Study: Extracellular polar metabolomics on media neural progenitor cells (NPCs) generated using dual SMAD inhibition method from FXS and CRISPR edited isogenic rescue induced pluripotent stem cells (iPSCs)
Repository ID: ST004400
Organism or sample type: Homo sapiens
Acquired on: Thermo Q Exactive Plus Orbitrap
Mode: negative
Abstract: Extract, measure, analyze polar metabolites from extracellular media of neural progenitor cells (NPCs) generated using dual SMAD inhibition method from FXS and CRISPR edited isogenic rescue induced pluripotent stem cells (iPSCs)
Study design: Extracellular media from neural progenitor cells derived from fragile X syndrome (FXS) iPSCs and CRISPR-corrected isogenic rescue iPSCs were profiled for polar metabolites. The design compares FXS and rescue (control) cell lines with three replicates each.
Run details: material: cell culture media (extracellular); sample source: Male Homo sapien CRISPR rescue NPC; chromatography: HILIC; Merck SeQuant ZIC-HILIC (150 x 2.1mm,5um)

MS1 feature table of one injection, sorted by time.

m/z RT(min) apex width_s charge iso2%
136.998 3.40 1.2e5 163 - -
124.990 3.40 1.2e5 13 - -
158.054 3.40 1.2e5 9 - -
170.046 3.40 1.2e5 7 - -
137.071 3.40 1.0e5 115 - -
141.066 3.40 1.0e5 75 - -
84.019 3.40 9.0e4 11 - -
135.038 3.40 8.9e4 23 - -
154.061 3.40 8.2e4 6 - -
149.054 3.40 8.0e4 6 - -
214.109 3.40 6.0e4 6 - -
123.030 3.40 5.9e4 7 - -
206.068 3.40 5.8e4 12 - -
215.104 3.40 5.6e4 6 - -
115.050 3.42 1.2e5 70 - -
100.998 3.42 9.9e4 10 - -
149.082 3.42 6.7e4 10 - -
175.025 3.42 6.6e4 30 - -
170.081 3.42 6.1e4 9 - -
165.018 3.44 7.0e4 6 - -
111.044 3.47 8.7e4 19 - -
140.071 3.47 7.7e4 19 - -
164.057 3.47 7.0e4 7 - -
84.044 3.47 5.7e4 6 - -
156.066 3.47 5.6e4 9 - -
121.028 3.49 2.0e5 80 - -
213.012 3.49 1.2e5 20 - -
208.065 3.49 1.1e5 22 - -
169.061 3.49 6.5e4 10 - -
174.961 3.52 7.2e4 19 - -
157.991 3.54 1.4e5 14 - -
114.001 3.54 7.5e4 11 - -
114.935 3.54 6.4e4 14 - -
265.050 3.56 1.2e5 36 - -
126.027 3.56 8.2e4 30 - -
127.003 3.56 6.9e4 19 - -
215.057 3.56 6.5e4 12 - -
87.044 3.59 4.6e5 34 - -
104.024 3.59 1.3e5 10 - -
132.039 3.59 1.0e5 11 - -
105.018 3.59 9.8e4 39 - -
190.062 3.59 9.3e4 6 - -
219.088 3.59 8.0e4 16 - -
106.036 3.59 7.7e4 7 - -
149.994 3.59 6.8e4 9 - -
186.041 3.59 6.6e4 14 - -
151.006 3.59 6.1e4 9 - -
123.066 3.59 6.1e4 16 - -
132.867 3.59 5.8e4 20 - -
195.067 3.59 5.7e4 6 - -
203.001 3.61 4.9e5 13 - -
93.045 3.63 3.6e5 17 - -
90.970 3.63 8.9e4 33 - -
154.983 3.63 7.5e4 16 - -
164.065 3.63 6.8e4 7 - -
147.030 3.66 1.8e5 16 - -
227.105 3.66 1.6e5 6 - -
188.093 3.66 1.5e5 29 - -
118.004 3.66 1.4e5 16 - -
158.054 3.66 1.2e5 13 - -
115.029 3.66 1.1e5 23 - -
119.043 3.66 9.6e4 24 - -
180.077 3.66 9.5e4 19 - -
178.073 3.66 9.2e4 44 - -
189.041 3.66 8.7e4 16 - -
121.059 3.66 8.6e4 27 - -
162.959 3.66 8.1e4 29 - -
160.070 3.66 8.1e4 10 - -
149.054 3.66 7.9e4 13 - -
192.077 3.66 7.8e4 16 - -
226.085 3.66 6.9e4 10 - -
149.071 3.66 6.8e4 11 - -
305.081 3.66 6.6e4 19 - -
181.051 3.66 6.3e4 10 - -
188.082 3.66 6.3e4 10 - -
238.085 3.66 5.9e4 26 - -
215.057 3.66 5.6e4 16 - -
76.003 3.68 2.8e5 16 - -
100.998 3.68 1.3e5 13 - -
95.060 3.68 9.9e4 9 - -
174.041 3.68 9.8e4 7 - -
187.073 3.68 9.3e4 17 - -
72.008 3.68 5.7e4 11 - -
306.011 3.71 8.0e4 16 - -
94.982 3.71 7.2e4 13 - -
135.986 3.71 5.8e4 11 - -
73.016 3.71 5.7e4 10 - -
345.126 3.73 3.9e5 10 1 -
122.060 3.73 1.8e5 19 - -
344.130 3.73 1.0e5 10 - -
112.984 3.75 6.3e5 142 - -
152.001 3.75 5.4e5 20 - -
350.018 3.75 1.5e5 14 1 -
136.039 3.75 1.1e5 86 - -
197.083 3.75 1.1e5 27 - -
139.014 3.75 8.0e4 29 - -
206.068 3.75 7.9e4 10 - -
146.046 3.75 7.5e4 13 - -
126.030 3.75 6.8e4 19 - -
216.052 3.75 6.8e4 16 - -
166.050 3.78 5.4e5 19 - -
138.055 3.78 3.4e5 19 - -
228.033 3.78 1.5e5 15 - -
139.974 3.78 8.8e4 29 - -
143.070 3.78 8.7e4 50 - -
206.046 3.78 8.0e4 45 - -
154.050 3.78 7.7e4 32 - -
154.983 3.78 7.0e4 23 - -
255.089 3.78 1.0e5 22 - -
139.003 3.83 1.1e5 149 - -
126.952 3.83 5.7e4 6 - -
170.081 3.85 6.5e4 14 - -
167.045 3.85 6.1e4 11 - -
84.044 3.87 6.5e4 7 - -
98.035 3.90 1.9e5 17 - -
104.024 3.90 1.4e5 19 - -
123.030 3.90 1.2e5 19 - -
84.019 3.90 1.1e5 17 - -
164.057 3.90 9.2e4 16 - -
175.025 3.90 7.8e4 9 - -
135.038 3.90 7.3e4 14 - -
126.027 3.90 6.9e4 10 - -
111.044 3.90 6.1e4 17 - -
257.079 3.90 6.1e4 29 - -
168.049 3.92 9.2e4 93 - -
106.048 3.92 7.5e4 13 - -
123.066 3.92 7.3e4 17 - -
139.039 3.92 6.7e4 17 - -
80.010 3.92 6.0e4 9 - -
180.041 3.92 5.9e4 13 - -
122.054 3.95 8.0e4 32 - -
206.068 3.95 6.2e4 12 - -
157.086 3.95 5.9e4 13 - -
164.034 3.97 8.3e4 46 - -
121.059 3.97 7.9e4 16 - -
134.972 3.97 7.0e4 10 - -
262.086 3.97 6.0e4 47 - -
100.003 3.99 1.3e5 86 - -
180.077 3.99 1.2e5 33 - -
106.036 3.99 9.4e4 13 - -
149.082 3.99 8.9e4 14 - -
141.029 3.99 8.7e4 16 - -
128.941 3.99 8.3e4 10 - -
139.014 3.99 8.0e4 22 - -
125.071 3.99 7.5e4 14 - -
207.088 3.99 7.1e4 14 - -
214.109 3.99 6.4e4 6 - -
215.068 3.99 6.2e4 13 - -
234.099 3.99 5.7e4 22 - -
76.003 4.02 3.1e5 16 - -
120.019 4.02 2.6e5 42 - -
115.014 4.02 1.7e5 16 - -
84.027 4.02 1.3e5 32 - -
146.046 4.02 6.8e4 10 - -
186.041 4.02 6.4e4 6 - -
126.030 4.02 6.4e4 14 - -
250.003 4.02 6.1e4 10 - -
149.994 4.02 6.0e4 10 - -
197.057 4.02 6.0e4 13 - -
117.054 4.02 5.7e4 12 - -
215.057 4.04 6.4e4 10 - -
157.013 4.07 6.0e4 12 - -
174.961 4.09 1.0e5 39 - -
140.034 4.11 1.1e5 126 - -
200.002 4.11 8.5e4 13 - -
139.039 4.11 8.1e4 7 - -
170.071 4.11 7.1e4 17 - -
170.081 4.11 6.7e4 10 - -
129.038 4.14 8.9e4 10 - -
93.033 4.16 6.2e5 112 - -
79.956 4.16 1.3e5 6 - -
115.014 4.19 1.5e5 9 - -
88.011 4.19 8.3e4 17 - -
167.045 4.19 7.8e4 16 - -
195.067 4.19 7.8e4 11 - -
94.982 4.19 7.7e4 11 - -
125.071 4.19 6.9e4 9 - -
154.050 4.19 6.8e4 9 - -
250.085 4.19 6.3e4 9 - -
124.059 4.19 6.2e4 9 - -
208.062 4.19 5.8e4 7 - -
93.008 4.21 6.6e5 103 - -
198.078 4.21 5.8e5 37 1 -
108.019 4.21 5.4e5 11 - -
172.062 4.21 5.2e5 37 - -
144.056 4.21 5.1e5 45 - -
177.077 4.21 5.1e5 16 - -
149.046 4.21 4.6e5 37 - -
160.051 4.21 3.8e5 37 - -
210.078 4.21 3.5e5 43 1 -
119.024 4.21 3.4e5 36 - -
116.024 4.21 3.3e5 37 - -
190.073 4.21 3.2e5 45 - -
184.062 4.21 3.1e5 45 - -
158.046 4.21 3.1e5 42 - -
135.066 4.21 2.9e5 32 - -
76.003 4.21 2.9e5 6 - -
160.062 4.21 2.8e5 13 - -
212.094 4.21 2.7e5 43 - -
161.082 4.21 2.5e5 37 - -
